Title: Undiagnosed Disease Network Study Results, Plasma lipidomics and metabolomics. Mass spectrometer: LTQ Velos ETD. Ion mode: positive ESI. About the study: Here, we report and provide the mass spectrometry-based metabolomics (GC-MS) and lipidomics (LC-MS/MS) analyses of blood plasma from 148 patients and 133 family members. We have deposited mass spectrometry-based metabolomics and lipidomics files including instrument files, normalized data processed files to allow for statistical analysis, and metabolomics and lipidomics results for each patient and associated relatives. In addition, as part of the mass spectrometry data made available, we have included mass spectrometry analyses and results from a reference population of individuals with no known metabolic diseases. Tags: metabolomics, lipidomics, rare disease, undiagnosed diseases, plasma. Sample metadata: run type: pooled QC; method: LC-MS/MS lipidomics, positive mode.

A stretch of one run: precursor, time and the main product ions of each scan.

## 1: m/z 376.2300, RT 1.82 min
97.0566=0.15 99.0170=0.31 113.0071=0.08 115.0463=0.08 157.0621=0.56 313.1512=0.08 331.2640=0.08 341.1724=0.39 358.3998=0.21 359.1968=1.00

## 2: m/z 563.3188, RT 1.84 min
433.3272=0.38 465.2260=0.21 475.3843=0.22 503.3555=0.48 505.3916=0.25 527.2964=0.18 528.4028=0.24 544.6358=0.23 545.3503=1.00 546.3127=0.36

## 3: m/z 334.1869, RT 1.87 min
97.0378=0.35 113.1236=0.30 115.1186=0.34 148.9775=0.27 157.1007=0.25 169.1405=0.25 171.0519=0.29 299.1094=0.26 316.1517=0.36 317.1180=1.00

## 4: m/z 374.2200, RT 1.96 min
99.0867=0.04 111.0893=0.04 141.1368=0.04 169.1342=0.08 297.1743=0.11 311.2458=0.08 329.1701=0.11 339.1659=0.17 356.2986=0.17 357.2064=1.00

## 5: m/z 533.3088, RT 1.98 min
403.3255=0.22 435.1249=0.18 445.2431=0.19 473.2037=0.27 475.1840=0.23 498.2480=0.32 514.6766=0.26 515.3647=1.00 516.2494=0.71 524.8225=0.53

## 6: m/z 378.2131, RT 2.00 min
99.0432=0.75 113.0328=0.37 115.1196=0.45 141.0289=0.32 157.1078=0.61 248.2543=0.33 318.2936=0.31 343.2641=0.40 360.3422=0.84 361.2325=1.00

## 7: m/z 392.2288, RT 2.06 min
97.1085=0.21 99.1200=0.34 111.0423=0.19 113.1090=0.21 115.0868=0.18 157.0816=0.34 329.2751=0.19 357.1961=0.52 374.3701=0.59 375.2285=1.00

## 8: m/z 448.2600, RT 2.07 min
99.0355=0.12 115.0185=0.16 123.1233=0.15 157.0061=0.17 169.0671=0.24 318.1928=0.28 371.2633=0.13 413.1922=0.32 430.2511=0.22 431.2011=1.00

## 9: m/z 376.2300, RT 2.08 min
97.0573=0.15 99.0341=0.38 113.0475=0.12 141.1068=0.09 157.0937=0.57 169.1958=0.08 299.1718=0.11 313.0717=0.08 341.2707=0.43 359.2052=1.00

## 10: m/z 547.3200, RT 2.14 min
417.1986=0.36 449.1032=0.17 459.2393=0.22 487.2814=0.19 489.1891=0.20 512.3494=0.31 528.7448=0.37 529.5437=0.74 530.3233=0.51 538.8456=1.00

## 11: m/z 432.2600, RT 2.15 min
99.1224=0.04 113.0977=0.05 123.1560=0.05 157.0433=0.03 302.2195=0.04 355.2227=0.05 381.2786=0.04 387.3326=0.05 397.2780=0.17 415.2531=1.00

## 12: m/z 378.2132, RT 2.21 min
99.0202=0.10 113.0722=0.06 115.1322=0.07 157.0477=0.09 273.8183=0.08 316.8060=0.08 354.9052=0.19 360.2556=0.11 361.1817=0.21 369.3446=1.00

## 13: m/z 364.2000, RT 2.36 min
99.0489=0.24 113.1038=0.14 115.1058=0.18 157.1386=0.20 301.2170=0.19 329.1202=0.20 345.3870=0.20 346.2638=0.91 347.1768=0.89 355.7699=1.00

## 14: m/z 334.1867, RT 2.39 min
97.0818=0.19 101.1257=0.17 109.1476=0.15 113.1007=0.19 115.1205=0.16 169.1769=0.18 171.0415=0.18 299.1882=0.25 316.2444=0.55 317.1741=1.00

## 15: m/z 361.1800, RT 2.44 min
166.0867=0.05 210.1129=0.06 226.1081=0.06 253.1343=0.07 297.1244=0.77 301.1193=0.12 314.1270=0.27 316.1428=0.34 329.1505=1.00 361.1772=0.34

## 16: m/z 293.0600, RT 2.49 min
197.0737=0.45 215.0701=1.00 233.1306=0.04 235.1373=0.05 243.0272=0.19 247.1990=0.04 257.1902=0.07 261.0426=1.00 275.1191=0.98 276.1662=0.03

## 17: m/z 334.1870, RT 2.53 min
97.0953=0.31 99.0786=0.30 101.1284=0.35 115.0983=0.25 169.1660=0.26 171.1851=0.47 176.1509=0.25 302.1642=0.61 316.2189=0.36 317.2433=1.00

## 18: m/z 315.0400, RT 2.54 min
181.2055=0.05 219.0597=0.07 233.0750=0.09 255.1639=0.16 257.1664=0.06 269.2656=0.11 283.0191=1.00 287.1722=0.19 297.1463=0.55 298.2267=0.06

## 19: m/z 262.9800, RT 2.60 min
104.9924=1.00 180.9789=0.06

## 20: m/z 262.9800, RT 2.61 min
105.0159=0.72 132.1510=0.48 175.2209=0.08 181.0610=0.17 203.1057=0.16 205.1721=0.09 217.2244=0.12 221.1727=0.08 227.1536=0.09 245.1675=1.00

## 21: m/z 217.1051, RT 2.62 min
155.1576=0.10 157.1874=0.15 159.1780=0.21 171.1639=0.10 173.1023=1.00 175.0998=0.24 175.9961=0.25 185.1512=0.08 189.1911=0.19 199.0576=0.64

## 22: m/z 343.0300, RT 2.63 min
181.0730=0.19 183.0120=0.15 197.0262=0.17 211.0628=0.31 243.0558=0.41 255.1110=0.85 261.0721=1.00 269.1127=0.14 283.0759=0.31 325.2346=0.33

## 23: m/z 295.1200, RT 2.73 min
123.0336=0.35 137.1095=0.21 181.1855=0.34 191.1176=0.18 207.0924=0.32 235.1019=0.48 237.1157=0.32 249.0975=0.20 253.1377=0.22 277.1828=1.00

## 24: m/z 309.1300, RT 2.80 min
123.0477=0.21 193.0997=0.17 195.1407=0.15 209.1465=0.15 221.1226=0.27 247.2436=0.19 249.1599=0.71 251.1406=0.50 263.1492=0.14 291.1703=1.00

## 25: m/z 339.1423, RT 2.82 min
123.1079=0.21 209.0950=0.75 225.0739=0.21 239.1806=0.24 251.1476=0.73 265.1852=0.21 279.1761=0.87 281.1326=0.23 293.1929=0.28 321.1838=1.00

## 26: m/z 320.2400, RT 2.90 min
97.0591=0.08 98.9743=0.10 146.1116=1.00 175.1541=0.09 182.1603=0.06 185.1277=0.07 245.0036=0.07 285.2072=0.22 302.2484=0.20 303.1281=0.68

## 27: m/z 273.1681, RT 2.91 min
171.1805=0.08 213.1151=0.31 215.2032=0.20 227.1795=0.23 231.2132=0.17 237.1592=0.09 241.1430=0.08 245.2364=0.19 255.0540=1.00 256.1098=0.68

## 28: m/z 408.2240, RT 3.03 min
97.0778=0.43 99.1373=0.30 109.0245=0.27 113.1405=0.46 115.0544=0.40 123.1040=0.25 169.1166=0.26 389.2921=0.46 390.3507=1.00 391.3034=0.91

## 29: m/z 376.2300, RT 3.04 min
97.1136=0.12 99.0575=0.34 111.0992=0.09 113.0596=0.12 123.1613=0.08 157.0198=0.56 169.1284=0.08 341.1309=0.50 358.2225=0.23 359.1750=1.00

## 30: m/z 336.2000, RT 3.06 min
101.0964=0.13 115.1191=0.24 123.0803=0.14 131.0291=0.22 248.3136=0.19 276.3113=0.15 277.1861=0.40 301.1882=0.15 318.2350=1.00 319.1795=0.82

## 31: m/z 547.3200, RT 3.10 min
357.2848=0.14 401.2647=0.10 417.1256=0.56 459.3091=0.12 487.3502=0.14 489.2490=0.15 512.2853=0.20 515.2858=0.15 529.3000=1.00 530.3277=0.49

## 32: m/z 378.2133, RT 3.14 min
97.0845=0.39 99.0455=0.54 113.1068=0.32 115.0991=0.39 123.1206=0.26 141.1151=0.30 157.1118=0.44 343.2561=0.31 360.2634=0.78 361.1743=1.00

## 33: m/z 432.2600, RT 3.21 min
99.0036=0.05 113.1138=0.05 123.0658=0.05 302.2749=0.05 355.2284=0.06 381.3192=0.04 387.1926=0.05 397.2163=0.15 414.2640=0.11 415.2281=1.00

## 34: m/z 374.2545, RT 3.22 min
113.0600=0.36 146.1180=0.74 374.2548=1.00

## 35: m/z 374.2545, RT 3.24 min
86.0737=0.47 111.0809=0.04 113.0493=0.22 146.0606=1.00 169.0945=0.04 297.2138=0.07 329.2375=0.04 339.1819=0.11 356.3758=0.11 357.2126=0.46

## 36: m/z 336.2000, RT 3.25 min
115.1288=0.13 123.1412=0.17 172.9959=0.14 248.1837=0.14 276.1924=0.14 277.1865=0.30 285.1543=0.20 300.1822=0.16 318.1314=1.00 319.1113=0.53

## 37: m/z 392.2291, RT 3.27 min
97.0620=0.18 99.0418=0.25 113.0134=0.28 115.0928=0.13 157.0681=0.21 329.2021=0.12 356.6648=0.18 357.2950=0.29 374.2780=0.42 375.1689=1.00

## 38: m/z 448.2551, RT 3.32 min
99.0299=0.15 113.1267=0.13 115.0741=0.15 123.0500=0.18 157.1812=0.15 169.0710=0.24 318.1929=0.34 413.1854=0.33 430.3355=0.33 431.2611=1.00

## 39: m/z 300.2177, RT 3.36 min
86.1074=1.00 254.1490=0.05 269.3224=0.05 282.1983=0.17 283.1262=0.36

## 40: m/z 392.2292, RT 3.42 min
97.0472=0.22 98.9994=0.32 113.0682=0.30 115.1055=0.21 157.0276=0.33 329.2411=0.19 357.2054=0.41 373.3597=0.15 374.2598=0.59 375.2335=1.00

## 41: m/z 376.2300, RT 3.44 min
97.0561=0.15 99.0317=0.43 113.0838=0.14 115.1319=0.08 123.1218=0.08 157.0938=0.57 169.0988=0.13 341.1722=0.39 358.3020=0.24 359.1957=1.00

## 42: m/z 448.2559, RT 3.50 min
109.0527=0.14 115.1317=0.19 157.1387=0.18 169.0863=0.24 318.2363=0.25 385.1895=0.14 403.2941=0.14 413.2130=0.34 430.4127=0.31 431.2461=1.00

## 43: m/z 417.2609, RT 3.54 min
97.0400=0.05 99.0132=0.08 113.0618=0.06 157.0944=0.06 341.1860=0.11 355.1661=0.09 373.2380=0.07 383.1375=0.21 400.1580=0.14 401.1928=1.00

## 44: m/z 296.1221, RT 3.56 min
137.0977=0.06 207.0686=0.05 249.1821=0.09 253.1579=0.10 259.2630=0.08 260.2291=0.08 261.2851=0.09 277.2379=1.00 278.1996=0.74 279.2187=0.81

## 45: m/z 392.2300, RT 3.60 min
99.0447=0.26 111.0979=0.14 113.1451=0.29 115.0165=0.19 157.0387=0.27 329.2447=0.15 357.2473=0.40 373.2659=0.15 374.3119=0.68 375.1573=1.00

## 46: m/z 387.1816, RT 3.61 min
97.0273=0.04 105.0746=1.00 119.0331=0.07 127.0102=0.15 233.0875=0.05 245.1331=0.04 263.0658=0.15 265.0832=0.10 281.0999=0.40 369.2424=0.10

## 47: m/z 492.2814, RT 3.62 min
363.1995=0.24 379.2160=0.14 405.2532=0.15 433.2107=0.42 435.2707=0.23 457.4878=0.15 474.3452=0.27 475.2920=1.00 476.2332=0.36 492.2860=0.71

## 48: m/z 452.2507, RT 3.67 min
97.0945=0.23 99.0776=0.46 111.0954=0.25 113.0271=0.52 122.9630=0.22 156.9781=0.24 392.2473=0.33 433.4234=0.38 434.2543=1.00 435.2804=0.44

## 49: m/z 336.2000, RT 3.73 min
97.0656=0.43 124.0845=0.32 137.9719=0.31 138.0920=0.30 155.0690=0.31 205.7617=0.26 218.1569=0.36 288.2126=0.28 318.1412=0.40 318.2152=1.00

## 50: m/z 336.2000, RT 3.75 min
123.1034=0.11 215.2192=0.09 248.3146=0.11 276.2296=0.15 278.2855=0.08 290.2147=0.11 294.3078=0.07 301.1145=0.12 318.2330=1.00 319.2550=0.60

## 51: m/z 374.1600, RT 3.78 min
176.0824=0.25 177.0861=0.05 374.1570=1.00

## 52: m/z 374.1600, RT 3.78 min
148.0002=0.07 176.0441=0.57 177.0824=0.09 297.1311=0.16 311.2713=0.08 329.2067=0.11 339.1911=0.22 355.3789=0.11 356.3929=0.26 357.1937=1.00

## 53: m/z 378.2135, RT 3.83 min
99.0783=0.74 101.0755=0.33 113.1040=0.55 115.1123=0.38 123.1634=0.48 157.1416=0.67 248.1871=0.59 318.1570=0.33 360.3201=0.55 361.2039=1.00

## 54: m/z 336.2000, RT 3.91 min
97.1090=0.10 99.1216=0.08 115.1305=0.10 123.0931=0.09 248.2354=0.07 276.1743=0.16 278.2765=0.10 300.1479=0.09 318.1961=1.00 319.1912=0.37

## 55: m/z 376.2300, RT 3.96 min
97.0352=0.11 99.0225=0.39 132.0516=0.08 157.0212=0.60 299.0650=0.08 313.2596=0.09 330.9945=0.11 341.1396=0.50 358.3375=0.33 359.1759=1.00

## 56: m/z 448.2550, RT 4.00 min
113.0036=0.14 123.0315=0.16 169.1240=0.27 318.1752=0.34 371.2908=0.12 392.1567=0.14 413.2021=0.39 429.3467=0.17 430.3517=0.40 431.2256=1.00

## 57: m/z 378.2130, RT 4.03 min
97.1330=0.54 99.1077=1.00 101.1359=0.31 111.1372=0.34 113.1168=0.43 115.0577=0.34 123.1267=0.36 157.0836=0.76 248.2003=0.42 361.3110=0.83

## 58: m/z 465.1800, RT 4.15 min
331.1248=0.04 377.0846=0.04 387.1837=0.64 405.2350=0.03 408.3158=0.06 409.1102=1.00 433.1599=1.00 447.2746=0.10

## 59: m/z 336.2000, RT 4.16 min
97.0644=0.56 99.0439=0.43 115.1545=0.31 123.0805=0.62 218.1444=0.27 248.1671=0.28 248.2080=0.37 315.3300=0.28 318.1815=0.34 318.2113=1.00

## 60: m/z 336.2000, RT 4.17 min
97.1144=0.15 101.0817=0.16 115.0664=0.16 123.0955=0.15 157.0786=0.17 276.1935=0.16 300.2469=0.26 301.1435=0.14 318.2140=1.00 319.1332=0.56
